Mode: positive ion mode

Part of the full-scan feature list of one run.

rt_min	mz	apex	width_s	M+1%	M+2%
5.09	110.016	1.6e1	4	-	-
5.11	425.187	2.4e1	3	-	-
5.11	127.035	1.9e1	6	-	-
5.12	463.153	3.1e1	3	-	-
5.12	177.052	2.5e1	4	-	-
5.12	401.149	2.2e1	3	-	-
5.12	112.014	1.6e1	3	-	-
5.12	145.049	1.5e1	3	-	-
5.12	307.098	4.3e1	4	-	-
5.14	794.088	2.5e1	4	-	-
5.16	393.191	4.9e1	4	-	-
5.17	115.961	1.4e1	5	-	-
5.18	799.153	5.2e1	4	-	-
5.18	111.978	1.6e1	3	-	-
5.18	640.191	3.2e1	5	-	-
5.19	112.013	2.0e1	5	-	-
5.20	433.108	8.2e1	3	-	-
5.21	477.276	5.9e1	4	-	-
5.21	503.179	5.3e1	3	-	-
5.21	315.228	4.4e1	2	-	-
5.21	297.217	3.2e1	2	-	-
5.22	351.065	2.9e1	4	-	-
5.22	543.167	1.8e1	3	-	-
5.22	191.139	1.7e1	5	-	-
5.22	817.239	1.6e1	4	-	-
5.22	112.955	1.5e1	5	-	-
5.23	128.950	4.9e1	23	-	-
5.23	209.149	2.6e1	5	-	-
5.23	550.233	5.2e1	7	-	-
5.23	449.096	2.3e1	4	-	-
5.24	105.031	3.7e1	4	-	-
5.24	123.044	2.6e1	3	-	-
5.25	401.148	5.1e1	7	-	-
5.25	186.949	2.2e1	3	-	-
5.28	1352.312	2.4e1	4	-	-
5.28	163.038	2.2e1	3	-	-
5.29	141.953	2.6e1	4	-	-
5.29	354.081	6.5e1	5	-	-
5.29	311.142	2.6e1	2	-	-
5.30	588.077	6.9e1	7	38	-
